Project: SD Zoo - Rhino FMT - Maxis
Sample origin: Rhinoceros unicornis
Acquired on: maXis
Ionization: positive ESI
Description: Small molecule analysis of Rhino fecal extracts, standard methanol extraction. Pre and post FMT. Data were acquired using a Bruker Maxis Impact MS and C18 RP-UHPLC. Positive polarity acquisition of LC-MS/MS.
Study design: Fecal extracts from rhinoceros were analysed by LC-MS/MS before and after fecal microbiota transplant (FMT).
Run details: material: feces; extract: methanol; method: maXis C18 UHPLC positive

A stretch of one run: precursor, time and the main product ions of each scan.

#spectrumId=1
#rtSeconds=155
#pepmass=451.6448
m/z  height [%]
242.0654  6
224.0564  2
210.0182  2
205.0882  12
204.0883  100
196.0638  4
187.0609  4
177.0784  6
168.0671  10
161.0804  2
159.0669  3
130.0509  7
115.0412  2
97.0288  13
84.0447  3
END

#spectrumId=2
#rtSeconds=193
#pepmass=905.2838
m/z  height [%]
905.2849  100
903.2690  16
554.1788  6
283.1176  6
209.0863  5
END

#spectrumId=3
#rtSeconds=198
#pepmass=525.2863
m/z  height [%]
525.2886  100
509.2726  8
489.2455  4
319.1488  6
317.1283  10
301.1288  4
299.1167  6
283.1196  7
281.1073  6
279.1695  5
279.1192  5
267.1649  5
265.1434  7
265.1189  3
255.1300  4
234.0752  4
209.0762  4
173.0955  3
161.0607  4
123.0440  7
121.0680  4
86.0976  3
END

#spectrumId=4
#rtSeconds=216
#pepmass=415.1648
m/z  height [%]
415.1621  5
413.1878  2
412.2441  2
387.0693  2
281.0921  3
267.1131  3
264.0850  9
263.0809  58
247.0725  3
246.0764  9
245.0703  100
228.0642  7
227.0598  49
210.0588  3
209.0484  20
192.0532  2
189.0469  4
171.0339  3
100.0771  3
END

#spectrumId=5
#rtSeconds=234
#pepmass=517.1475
m/z  height [%]
517.1490  100
515.2502  6
514.2834  6
489.1264  6
475.1658  6
474.1571  8
473.1574  27
333.0608  7
283.1044  6
281.0811  6
269.1267  5
265.1008  5
255.1172  5
247.1325  5
191.0712  5
133.0649  9
123.0445  6
END

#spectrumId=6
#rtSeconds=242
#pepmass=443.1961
m/z  height [%]
443.1946  15
302.2000  8
295.1042  7
279.1036  3
278.0984  13
277.0966  100
266.1796  3
260.0876  12
259.0862  97
258.1719  3
255.1181  5
242.0775  9
241.0762  59
223.0658  13
221.0726  4
203.0907  3
203.0585  6
181.0852  3
177.0563  10
160.0963  12
145.0281  5
101.0604  3
END

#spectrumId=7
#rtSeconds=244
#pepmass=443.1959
m/z  height [%]
441.2424  10
426.2891  15
316.1366  40
315.1354  100
302.1967  16
297.1225  8
291.1997  7
277.0966  7
266.1725  10
259.0923  7
255.1155  8
188.1289  9
184.1358  8
170.1186  14
160.0973  18
142.0852  8
140.0699  11
136.0631  8
127.0506  9
118.0865  8
112.0731  9
101.0597  8
END

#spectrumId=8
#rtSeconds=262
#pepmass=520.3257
m/z  height [%]
520.3241  100
518.3230  4
477.1232  3
402.2625  8
369.1935  4
306.1297  4
269.1372  5
235.1445  4
178.0543  4
165.0552  4
149.0981  3
137.0618  4
109.0662  6
END

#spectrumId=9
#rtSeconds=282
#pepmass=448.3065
m/z  height [%]
448.3063  100
446.2958  6
446.2529  11
445.2651  6
428.2386  7
408.1893  6
380.1899  5
368.2691  7
326.1259  6
319.1062  4
297.1387  4
288.1516  5
161.0984  5
152.0578  12
145.0999  4
139.1119  5
137.0451  4
133.1012  4
123.0805  8
123.0426  7
109.0640  6
107.0872  4
END

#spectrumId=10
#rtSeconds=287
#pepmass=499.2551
m/z  height [%]
499.2555  12
404.2757  4
386.2703  9
369.1808  3
351.1746  3
331.0848  9
323.1373  7
306.1327  14
305.1280  100
295.1474  5
288.1204  9
287.1167  76
270.1107  4
269.1060  47
267.1178  4
257.1072  4
253.1442  4
251.0957  10
181.0851  4
179.0697  4
137.0592  4
123.0409  5
END

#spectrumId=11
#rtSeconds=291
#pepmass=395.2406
m/z  height [%]
395.2415  100
377.2309  6
307.9814  6
255.0903  6
223.0939  6
209.0818  8
203.0632  6
181.0818  6
175.0339  7
157.0175  5
139.0760  5
97.0693  5
END

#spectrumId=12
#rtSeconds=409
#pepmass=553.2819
m/z  height [%]
553.2802  100
551.3768  2
551.2672  15
536.2762  2
535.2774  4
525.2817  6
524.2814  5
523.2689  18
522.2656  4
522.2246  2
495.2776  3
453.2679  2
449.2334  4
307.1585  2
271.1189  2
263.1236  2
253.1033  4
237.1152  2
197.0815  4
123.1193  2
123.0424  3
121.1076  3
END

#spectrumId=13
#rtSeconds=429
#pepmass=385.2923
m/z  height [%]
385.2941  100
373.2198  7
339.2248  6
295.1502  5
255.1213  8
243.2099  7
209.0811  5
177.1652  6
165.0530  7
163.1479  8
163.0766  5
161.1322  8
147.1160  8
145.1015  6
137.1359  7
137.0604  9
135.1177  8
135.0796  7
123.0436  9
121.0641  10
107.0868  5
105.0722  7
END

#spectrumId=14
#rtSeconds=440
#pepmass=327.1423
m/z  height [%]
325.1625  11
237.1158  12
197.0805  13
187.2234  26
186.2221  100
184.2106  14
183.0643  15
151.9192  9
125.0956  10
121.0636  24
109.1010  12
77.0069  16
END

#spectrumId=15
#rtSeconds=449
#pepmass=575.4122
m/z  height [%]
575.4099  100
573.3931  5
311.1537  5
295.1533  5
237.1138  5
211.0919  5
197.0786  11
195.0987  5
181.0840  7
179.1022  5
139.0081  4
END

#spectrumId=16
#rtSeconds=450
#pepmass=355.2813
m/z  height [%]
355.2835  100
295.1487  5
211.0940  10
209.0778  12
139.0777  6
123.0800  9
END

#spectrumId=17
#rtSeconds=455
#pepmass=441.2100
m/z  height [%]
439.2427  28
311.1513  32
309.1631  40
253.1363  24
251.1255  30
251.0883  31
237.1109  74
235.1349  40
223.1002  28
221.1150  25
211.0953  26
201.1295  25
197.0791  37
195.1011  34
181.0822  26
179.0677  57
175.1447  24
175.1184  39
151.0747  23
137.0570  56
133.1006  26
123.0416  100
END

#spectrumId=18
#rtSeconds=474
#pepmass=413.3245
m/z  height [%]
413.3250  100
237.1116  3
223.0950  6
211.0946  2
209.0808  11
183.0661  2
173.0575  2
137.0571  3
123.0397  6
END

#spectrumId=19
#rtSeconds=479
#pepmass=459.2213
m/z  height [%]
457.3515  100
457.2971  5
457.2029  5
268.1265  5
267.1238  4
197.0791  9
195.1009  5
183.0670  9
181.0825  15
165.0534  7
164.0823  4
149.1317  5
137.0566  6
123.0417  17
107.0826  6
80.0234  6
END

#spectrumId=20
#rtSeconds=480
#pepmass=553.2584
m/z  height [%]
553.2577  100
551.3574  8
551.2641  15
419.1804  12
351.1820  7
311.1444  13
281.1325  5
253.1074  7
251.1261  14
237.1089  20
235.1305  8
211.0939  8
181.0832  7
163.0717  6
137.0583  7
123.0430  9
END

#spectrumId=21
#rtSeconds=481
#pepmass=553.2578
m/z  height [%]
553.2567  100
551.3859  4
551.2782  5
419.1785  4
323.1474  5
309.1299  4
293.1369  6
279.1535  4
265.1072  5
251.1254  4
237.1108  4
235.1264  4
223.0983  8
211.0962  4
209.0798  4
181.0840  5
179.1024  3
179.0648  4
149.0558  4
137.0562  4
123.0422  11
121.0588  4
END

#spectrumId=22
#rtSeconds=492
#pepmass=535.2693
m/z  height [%]
535.2693  100
533.3429  4
507.2756  4
477.2523  5
476.2571  6
473.3275  3
295.1581  4
255.1176  4
251.1286  4
250.1542  3
237.1172  6
205.0444  4
197.0789  7
195.1024  3
191.0279  4
184.8918  3
180.0701  3
179.0687  6
175.0325  4
165.0557  4
163.0726  4
123.0438  9
END

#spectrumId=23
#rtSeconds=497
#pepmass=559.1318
m/z  height [%]
559.1321  100
557.3331  3
557.2886  3
369.1877  4
367.2177  3
309.1742  4
296.1598  2
285.1299  3
251.1273  3
239.0883  3
237.1142  4
235.1269  4
224.0639  3
211.0946  3
197.0779  4
195.0999  7
183.0630  6
181.0829  5
179.0784  3
137.0565  3
123.0431  3
80.9460  3
END

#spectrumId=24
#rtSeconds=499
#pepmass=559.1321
m/z  height [%]
559.1306  100
557.4047  7
557.2844  11
557.2523  7
329.1564  6
309.1662  10
295.1496  13
283.1211  6
255.1228  10
253.1378  8
253.1057  8
248.1348  6
237.1087  11
235.1343  9
223.0971  9
197.0788  12
195.0969  14
193.0838  6
181.0830  20
139.0735  8
137.0581  7
123.0417  30
END

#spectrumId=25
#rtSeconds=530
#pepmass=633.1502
m/z  height [%]
633.1505  100
631.3317  8
409.2270  7
329.1602  13
327.1381  5
325.1655  5
311.1511  4
295.1562  5
291.1643  4
279.1667  4
269.1423  4
267.1176  6
255.1205  6
237.1103  10
223.0932  11
197.0792  6
195.0995  5
179.1071  4
179.0686  5
177.0897  4
137.0585  5
123.0420  7
END

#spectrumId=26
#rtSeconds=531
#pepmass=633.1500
m/z  height [%]
633.1502  100
631.4377  3
357.0698  5
355.0663  3
341.1546  3
329.1550  7
327.1414  3
311.1443  3
295.1580  4
255.1203  4
239.0887  3
237.1461  4
237.1073  4
235.1318  3
197.0804  3
195.1007  4
193.0846  3
181.0818  3
163.0756  3
158.9656  3
137.0570  5
123.0428  5
END

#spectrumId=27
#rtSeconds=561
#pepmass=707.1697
m/z  height [%]
707.1693  100
705.3799  4
409.2137  3
401.1724  3
357.0709  5
329.1541  4
327.1402  4
323.1435  4
311.1503  4
309.1672  3
307.1499  3
295.1540  4
283.1186  3
267.1244  4
251.1232  4
237.1119  3
211.1018  3
209.0796  6
195.0979  3
181.0804  5
137.0578  5
123.0417  7
END

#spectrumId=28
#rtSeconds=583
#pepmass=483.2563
m/z  height [%]
483.2568  35
481.2655  27
353.1945  17
295.1529  61
277.1445  17
251.1251  23
237.1096  100
235.1315  31
209.1163  23
209.0806  39
197.0790  18
195.0998  29
193.0845  27
184.8912  15
181.0858  47
179.1085  15
179.0684  30
177.0872  21
165.0526  20
137.0569  36
123.0415  54
121.0628  18
END

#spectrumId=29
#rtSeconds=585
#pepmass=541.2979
m/z  height [%]
539.2861  13
409.2202  14
353.1914  22
311.1455  15
295.1527  42
279.1205  13
267.1205  12
255.1205  16
253.1395  24
251.1239  16
237.1102  73
223.0924  16
209.0805  34
197.0770  18
195.0990  34
193.0855  31
183.0638  14
181.0844  32
179.1045  17
179.0693  13
137.0562  19
123.0427  100
END

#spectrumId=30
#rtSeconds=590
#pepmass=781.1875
m/z  height [%]
781.1871  100
443.2260  4
425.2110  5
369.1873  4
367.1762  4
353.1954  5
337.1613  3
329.1597  4
311.1525  5
295.1504  4
293.1370  4
255.1205  4
237.1107  8
226.9513  3
223.0934  5
216.9221  5
209.0790  4
195.0976  5
181.0816  7
179.0657  3
137.0573  7
123.0409  6
END
